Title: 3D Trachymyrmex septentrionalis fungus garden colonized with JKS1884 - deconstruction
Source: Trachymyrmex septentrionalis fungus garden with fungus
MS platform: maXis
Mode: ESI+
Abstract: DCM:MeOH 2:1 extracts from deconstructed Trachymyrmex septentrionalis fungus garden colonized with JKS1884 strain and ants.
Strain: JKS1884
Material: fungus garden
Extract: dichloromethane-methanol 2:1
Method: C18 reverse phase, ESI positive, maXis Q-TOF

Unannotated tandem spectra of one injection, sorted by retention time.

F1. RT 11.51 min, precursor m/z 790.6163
120.006 25
120.990 45
124.077 19
125.092 21
146.019 40
147.022 29
240.127 19
338.382 22
340.282 20
351.190 18
354.258 18
362.274 24
401.261 22
408.262 19
420.268 184
421.232 19
421.279 33
429.098 20
573.419 20
701.416 23
722.517 27
722.627 999
723.632 482
724.633 134
725.641 30
730.684 19
744.603 21

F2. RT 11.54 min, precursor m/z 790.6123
120.986 23
146.018 20
278.150 30
340.274 23
372.219 17
380.276 24
384.250 29
402.264 17
420.197 19
420.272 240
421.276 44
513.340 17
520.505 18
561.298 19
601.530 23
722.628 999
723.635 501
724.645 144

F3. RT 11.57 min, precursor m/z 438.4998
119.991 53
139.109 46
142.127 65
214.250 47
215.108 49
246.907 51
254.308 53
267.080 42
284.326 44
296.330 44
312.364 60
336.365 41
341.408 66
355.383 50
384.411 51
436.496 93
438.503 999

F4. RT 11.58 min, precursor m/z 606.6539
124.119 13
179.102 11
244.263 11
267.270 61
268.260 13
282.308 11
284.328 36
295.295 15
296.332 43
298.302 12
299.306 21
300.326 12
323.324 99
324.362 13
326.387 11
328.361 47
338.384 22
340.393 15
352.361 20
352.395 71
354.373 22
368.369 13
370.370 21
547.634 12
590.657 30
603.638 14
604.643 31
606.655 999

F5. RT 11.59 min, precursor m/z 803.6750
136.123 61
249.108 62
377.206 54
425.249 54
564.930 49
734.659 130
734.753 47
735.649 81
803.672 999

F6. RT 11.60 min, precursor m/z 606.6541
97.104 15
100.078 14
123.115 14
267.265 91
268.269 15
282.317 28
284.291 14
284.336 51
285.329 14
295.284 19
296.332 86
298.332 17
298.354 18
300.323 27
323.329 107
324.344 28
328.357 31
340.401 23
352.395 51
356.370 13
356.396 17
588.604 16
590.663 26
591.637 15
604.584 20
604.625 43
604.679 37
606.653 999

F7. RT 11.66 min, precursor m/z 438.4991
217.056 259
284.325 255
300.322 259
339.382 255
341.158 218
348.218 222
422.478 292
436.431 337
436.497 999

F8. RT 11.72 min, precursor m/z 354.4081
217.085 38
288.117 42
295.145 49
298.076 51
310.332 36
338.378 39
354.407 999

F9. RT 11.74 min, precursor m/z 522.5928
156.175 17
198.994 17
238.244 14
239.233 54
240.233 20
244.263 15
255.208 15
256.297 44
267.266 58
268.299 41
270.273 22
270.314 99
271.335 21
272.287 16
279.131 20
282.310 15
284.326 45
285.339 16
296.328 68
298.307 23
300.317 15
310.357 18
357.234 17
506.569 38
520.587 84
522.591 999

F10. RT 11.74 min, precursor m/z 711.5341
109.102 15
137.095 18
159.120 18
179.072 20
231.217 21
240.195 19
282.224 16
300.321 27
301.209 32
301.338 16
365.277 19
433.251 51
433.307 999
434.169 20
434.308 216
435.324 47
451.323 35
472.364 22
474.374 72
475.371 27
496.277 19
608.312 18
693.518 44
694.518 19
708.586 21
711.528 403

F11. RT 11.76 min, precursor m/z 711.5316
108.090 16
125.130 13
203.140 15
215.134 16
239.234 13
268.300 14
282.290 13
301.211 17
326.216 18
379.333 15
393.307 22
428.361 15
433.215 31
433.305 999
434.253 30
434.308 249
435.314 34
436.367 13
456.359 13
472.363 14
474.367 36
496.258 14
552.329 20
563.269 13
608.401 13
679.545 21
708.574 24
711.530 334

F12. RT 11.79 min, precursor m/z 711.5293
107.084 37
157.100 61
260.178 41
301.227 34
310.308 32
316.081 35
341.212 35
365.281 46
377.304 32
393.305 31
429.342 37
433.309 999
434.313 500
434.444 34
435.323 86
446.359 69
451.323 47
474.331 93
474.376 84
480.364 41
487.348 33
498.367 37
551.321 54
575.067 37
708.157 38
709.594 45
711.531 390

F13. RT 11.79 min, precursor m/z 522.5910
109.102 12
168.141 21
183.176 23
239.241 49
241.974 13
256.298 23
267.274 32
268.300 87
269.300 19
270.269 12
270.314 45
271.329 21
284.331 40
296.294 13
296.334 53
298.304 18
299.061 17
312.359 19
312.387 16
321.181 16
342.374 13
352.406 14
362.340 13
506.568 20
520.582 50
522.596 999

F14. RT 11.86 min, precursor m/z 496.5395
102.091 78
140.068 81
144.001 84
170.181 63
204.027 62
216.226 108
231.250 63
258.275 68
268.297 58
272.291 59
284.294 64
284.328 83
295.297 77
296.322 65
298.312 94
300.324 956
324.322 285
336.360 62
342.329 100
342.371 79
352.356 84
353.362 70
354.376 152
356.389 60
389.939 63
494.526 552
494.565 999
496.542 270

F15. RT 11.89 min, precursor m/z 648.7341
97.101 29
195.064 29
256.240 37
298.310 30
298.356 28
300.325 38
328.349 65
329.360 37
340.384 29
368.354 44
508.583 29
519.355 34
646.715 84
648.734 999

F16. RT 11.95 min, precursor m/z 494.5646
124.090 59
155.138 40
169.040 51
182.197 48
239.239 60
242.284 39
256.248 44
268.289 96
272.285 43
272.313 46
284.332 125
291.812 51
296.284 42
300.325 217
303.187 42
323.323 52
324.320 39
324.343 51
324.367 57
338.373 63
342.329 108
349.168 45
349.832 38
350.379 45
354.369 66
492.334 42
492.543 204
494.563 999

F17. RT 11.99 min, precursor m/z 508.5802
256.300 22
257.302 7
284.331 21
285.332 5
338.377 10
356.387 139
357.392 15
506.557 6
508.578 999

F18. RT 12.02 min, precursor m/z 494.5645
109.096 295
121.107 330
123.047 267
212.232 330
237.108 298
237.902 243
239.225 386
242.285 521
251.090 279
280.265 263
282.303 378
284.329 251
295.290 310
300.305 259
301.309 298
318.793 350
324.321 792
336.794 259
338.350 306
342.325 712
343.822 263
354.384 279
354.806 414
355.812 263
358.305 279
408.465 334
490.815 243
492.532 999

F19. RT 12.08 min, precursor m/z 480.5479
228.271 32
244.263 11
254.286 8
256.299 29
282.309 6
284.331 25
300.329 8
310.346 31
311.363 6
312.359 9
314.990 7
328.358 241
329.359 28
338.382 15
340.395 12
356.349 6
356.389 39
357.385 15
408.415 5
478.536 17
480.549 999

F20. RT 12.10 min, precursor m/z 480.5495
107.967 6
184.211 7
228.266 17
229.269 5
244.261 5
253.086 7
256.301 49
257.303 10
284.330 25
296.340 5
310.340 13
312.367 9
328.357 221
329.363 24
338.381 11
340.386 8
356.389 32
357.386 9
480.548 999

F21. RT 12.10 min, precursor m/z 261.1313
152.022 90
174.138 52
175.065 82
221.089 60
261.132 999

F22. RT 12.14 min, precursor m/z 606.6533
105.065 12
111.122 22
135.120 13
141.164 13
165.152 13
183.150 14
267.023 14
267.267 55
268.270 34
279.099 17
284.325 23
296.330 65
299.304 15
300.322 28
312.317 13
323.332 99
324.341 28
328.342 17
329.043 12
334.307 12
340.355 11
352.399 78
354.376 18
556.356 12
590.658 17
604.633 39
604.675 43
606.655 999

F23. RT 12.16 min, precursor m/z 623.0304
269.934 82
287.941 56
289.939 95
291.935 54
309.947 85
329.954 74
331.945 81
333.940 63
351.956 71
352.935 61
353.948 89
371.965 53
373.957 88
393.965 214
395.962 58
413.972 116
415.966 205
455.980 222
457.982 84
475.988 350
477.987 405
478.990 57
540.001 999
541.008 129
558.015 318
620.619 54
620.704 429
623.027 997

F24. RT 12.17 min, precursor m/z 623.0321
204.972 57
269.938 56
274.931 57
287.946 55
289.943 126
291.937 62
311.946 41
329.956 53
331.956 129
333.948 52
351.956 96
353.954 80
373.961 43
393.967 327
413.979 141
415.971 145
455.982 199
457.980 78
475.995 259
477.987 414
478.990 82
539.953 47
540.004 999
541.010 106
558.016 366
559.017 50
620.705 270
623.030 886

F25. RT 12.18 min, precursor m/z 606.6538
149.128 15
188.080 18
195.136 15
216.920 18
220.958 14
225.220 15
226.955 26
252.872 22
267.267 71
268.257 18
282.314 30
284.333 29
296.339 39
298.308 22
323.329 112
324.343 16
334.960 18
352.386 34
353.396 25
441.007 15
442.199 17
519.088 17
588.651 27
590.400 15
590.644 51
604.639 20
604.673 20
606.653 999

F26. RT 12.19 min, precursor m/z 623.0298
204.970 45
245.938 62
269.936 51
287.947 54
289.940 100
290.928 49
331.954 126
333.950 56
349.964 45
351.959 87
352.947 62
353.957 75
373.965 54
393.971 238
395.963 84
411.975 42
413.977 176
415.977 140
455.987 260
457.980 101
475.993 275
477.990 406
540.007 999
541.010 120
558.019 327
620.634 39
620.709 211
623.031 872

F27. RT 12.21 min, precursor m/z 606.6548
109.105 20
112.067 22
162.038 27
166.169 22
184.885 28
200.958 71
215.147 22
262.070 22
266.982 27
267.270 118
268.266 27
284.327 25
296.309 24
298.309 30
301.014 20
302.964 21
312.363 23
323.328 46
336.923 27
352.365 27
352.403 23
354.395 23
437.257 21
446.838 22
590.644 24
604.638 42
604.664 55
606.656 999

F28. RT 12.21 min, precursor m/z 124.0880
97.076 29
107.059 156
108.075 46
122.094 60
124.087 999

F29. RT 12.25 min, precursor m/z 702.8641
123.118 20
125.101 19
156.177 20
158.964 326
175.150 22
184.073 20
200.954 35
216.923 29
218.914 21
226.950 999
227.955 59
264.932 18
274.873 18
275.897 18
294.872 22
294.939 33
306.008 18
319.221 18
339.291 21
362.924 140
364.898 28
430.906 84
449.871 18
481.986 19
561.483 53
562.508 26
604.530 23
664.607 19

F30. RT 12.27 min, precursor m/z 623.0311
216.921 57
226.951 79
248.984 61
269.937 55
287.950 82
289.945 71
311.946 58
331.957 92
333.950 67
351.962 119
353.953 70
354.943 54
373.960 58
393.968 241
394.972 63
395.967 69
413.976 210
415.971 182
455.986 170
457.984 66
475.993 197
477.992 411
540.004 943
541.010 109
558.017 375
559.022 52
620.704 73
623.033 999

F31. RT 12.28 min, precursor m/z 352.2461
100.114 369
114.129 999
115.133 95
119.977 45
120.080 268
124.091 38
128.104 52
156.107 54
175.121 150
177.127 38
185.106 155
190.117 45
215.155 38
218.919 37
222.134 46
224.176 38
228.135 51
230.060 45
230.139 613
230.215 41
233.163 275
234.173 84
249.166 58
254.131 46
255.147 40
285.194 73
302.221 175
350.198 54

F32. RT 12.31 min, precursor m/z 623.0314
247.935 39
269.936 45
287.948 45
289.942 125
292.921 50
309.949 44
329.957 45
331.952 123
333.953 56
351.958 93
353.954 66
373.964 49
391.975 47
393.970 215
411.982 45
413.979 132
415.973 174
416.955 43
455.985 144
457.981 94
475.993 259
477.989 390
478.984 46
540.006 999
541.009 111
558.015 385
602.026 52
623.032 902

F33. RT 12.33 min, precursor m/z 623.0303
125.992 43
247.935 49
274.930 36
287.948 52
289.942 78
290.930 45
291.946 42
329.955 71
331.952 118
333.949 37
351.959 107
371.961 44
373.965 39
393.971 208
395.965 41
413.978 183
415.974 108
455.989 163
457.979 49
475.993 219
477.989 403
478.988 45
494.007 41
540.005 982
541.008 102
558.014 318
559.019 40
623.031 999

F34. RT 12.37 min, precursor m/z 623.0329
245.944 40
269.936 56
287.949 56
289.944 86
290.927 57
291.940 45
329.958 45
331.954 99
333.956 44
351.960 117
352.945 49
353.955 76
373.964 53
391.978 53
393.970 263
395.968 48
413.979 152
415.972 162
455.988 209
457.988 71
475.995 237
477.990 352
478.994 47
540.004 999
541.007 125
558.015 338
559.023 43
623.031 911

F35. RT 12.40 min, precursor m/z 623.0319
247.933 34
269.941 60
287.947 65
289.941 68
290.927 37
291.936 54
329.957 42
331.951 104
333.950 34
349.961 41
351.958 75
352.946 40
353.955 49
373.963 46
393.969 245
395.966 57
413.976 129
415.969 158
455.986 221
457.982 42
475.991 252
477.988 421
478.985 51
540.006 986
541.008 155
558.016 362
559.016 49
623.032 999

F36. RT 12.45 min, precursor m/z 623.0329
287.949 38
289.942 76
290.928 38
291.937 53
331.952 123
333.949 38
351.961 80
373.961 50
393.970 221
395.966 39
413.975 151
415.972 126
416.961 36
455.985 169
457.984 70
475.991 229
477.991 373
478.984 39
540.006 999
541.008 106
558.015 322
559.017 54
623.031 942

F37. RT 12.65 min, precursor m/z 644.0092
160.924 74
214.906 65
231.012 58
238.909 60
340.893 56
341.866 59
360.853 71
393.985 68
394.840 62
455.970 81
457.813 61
488.274 62
501.999 57
505.547 88
510.861 69
517.998 90
538.011 76
540.005 79
542.364 58
562.052 77
563.808 58
601.745 59
602.012 507
604.270 63
622.021 131
638.962 72
639.960 90
644.002 999

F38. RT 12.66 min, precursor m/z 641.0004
208.975 89
266.941 76
396.779 74
417.784 74
439.073 76
455.982 89
475.100 89
476.769 80
485.184 79
499.481 99
504.406 74
506.237 72
518.025 73
539.989 100
541.684 92
542.678 83
559.044 74
577.190 87
582.014 144
601.956 92
602.018 999
603.020 112
604.002 120
611.810 99
621.988 156

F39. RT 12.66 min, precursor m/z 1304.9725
210.914 54
622.026 177
625.761 61
652.806 54
683.947 189
685.958 75
701.843 56
701.896 62
701.961 999
702.962 158
703.960 412
704.954 102
705.973 65
711.948 152
713.952 82
720.951 53
722.001 41
747.939 62
791.972 40
933.196 42
940.276 46
951.276 54
969.393 71
1009.755 41
1163.048 45
1167.007 52
1231.788 49
1304.982 179

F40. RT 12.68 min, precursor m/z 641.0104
174.989 112
250.943 160
282.885 91
284.918 81
300.989 81
350.318 77
396.870 92
398.865 79
406.848 74
433.110 125
454.934 117
470.833 76
475.832 91
500.176 85
516.736 88
535.768 85
536.155 85
561.002 77
562.700 91
566.669 74
567.338 110
582.016 149
602.019 999
603.011 145
603.051 79
604.020 125
622.017 302
637.998 81

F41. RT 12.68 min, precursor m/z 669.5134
188.918 67
217.048 46
250.940 66
250.971 45
253.891 50
371.976 59
393.965 81
425.132 45
452.824 50
455.990 69
477.982 118
478.993 88
479.722 50
480.145 49
492.782 45
493.711 60
519.992 59
540.005 190
541.021 52
547.675 55
558.015 62
582.031 72
602.029 192
603.029 65
622.025 999
623.023 264
628.865 45
630.480 53

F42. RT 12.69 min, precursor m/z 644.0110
201.070 64
248.921 58
269.947 61
270.000 59
274.933 63
297.914 75
354.254 55
443.189 68
449.656 69
455.977 121
479.368 95
508.751 69
518.033 85
539.990 76
541.976 55
562.014 108
567.085 56
582.018 170
602.023 657
603.044 161
604.033 80
615.960 58
617.969 65
619.969 71
622.025 98
623.044 73
640.998 54
644.006 999

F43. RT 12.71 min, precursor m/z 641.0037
192.010 109
214.922 64
255.935 79
273.057 79
294.959 82
369.905 66
384.900 68
434.946 63
449.143 89
470.760 89
478.001 71
518.022 88
526.290 79
538.018 94
540.005 63
540.504 76
547.109 64
581.894 63
602.025 999
603.026 172
617.967 83
622.028 306

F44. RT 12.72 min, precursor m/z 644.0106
125.998 73
194.945 75
208.925 62
248.953 62
250.941 116
288.897 76
337.207 77
400.932 64
418.243 65
425.152 73
484.151 66
501.903 89
506.332 64
517.991 88
520.010 62
538.007 85
540.020 109
562.025 85
582.014 84
583.018 91
597.880 63
597.962 79
602.024 559
603.014 136
622.017 162
637.983 76
640.979 69
644.010 999

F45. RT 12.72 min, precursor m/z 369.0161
120.980 412
124.083 305
138.989 243
153.027 230
157.002 419
192.878 246
250.938 999
266.913 315
267.939 256
292.926 256
339.232 340

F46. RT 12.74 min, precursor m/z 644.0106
125.997 92
188.003 79
266.982 69
288.921 63
312.000 76
351.959 75
353.968 72
356.217 68
396.856 66
455.992 194
503.784 61
518.009 93
538.033 71
540.010 135
557.624 67
582.015 159
583.025 60
597.979 59
601.959 162
602.023 999
603.039 196
617.978 146
621.991 62
622.026 126
637.970 107
639.941 98
641.009 92
644.013 996

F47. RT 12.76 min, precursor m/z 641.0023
118.008 35
180.014 33
250.942 67
286.934 30
290.002 29
290.941 36
291.936 32
317.346 37
373.150 30
380.817 29
455.987 41
466.808 31
474.368 43
518.004 87
519.994 41
535.708 34
538.011 35
539.637 35
540.004 96
549.382 38
582.013 68
601.925 35
602.024 999
603.023 181
615.038 33
622.023 67
637.981 58
641.001 124

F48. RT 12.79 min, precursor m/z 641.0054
186.968 23
228.975 26
291.974 26
353.185 23
414.953 23
435.970 40
444.161 20
455.994 27
468.919 20
477.925 22
480.969 25
486.814 22
518.999 22
519.998 28
540.005 75
541.002 39
551.366 21
561.919 20
562.002 33
569.305 22
582.018 54
601.920 28
602.021 999
603.027 97
604.030 41
622.033 72
637.971 24
640.999 98

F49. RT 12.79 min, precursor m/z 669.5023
362.010 33
477.979 35
497.004 32
511.908 32
520.001 60
520.806 30
539.989 46
541.009 34
553.197 35
554.728 39
557.445 35
567.677 31
582.015 35
596.778 59
602.027 335
603.021 93
608.682 33
621.930 67
622.030 999
623.028 101
638.993 53
640.993 51
641.019 67

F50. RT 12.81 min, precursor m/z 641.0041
125.995 28
156.999 21
208.981 28
269.943 28
378.959 23
393.972 32
441.132 23
453.982 24
460.991 25
467.222 21
468.413 25
473.366 23
475.989 37
500.004 21
507.769 20
518.010 29
538.015 63
540.003 36
557.127 22
562.009 44
582.019 69
602.025 999
603.028 201
604.042 23
622.026 107
637.985 28
638.905 28
641.006 75

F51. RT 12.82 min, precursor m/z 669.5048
105.069 63
256.923 50
291.966 73
465.389 60
492.805 49
502.759 48
513.785 72
531.783 48
540.003 97
562.233 51
570.388 55
582.010 73
582.045 58
602.015 487
603.037 204
622.031 999
623.026 173
624.039 71
639.014 70
639.490 53
640.491 48
640.994 133
642.987 61
659.982 46
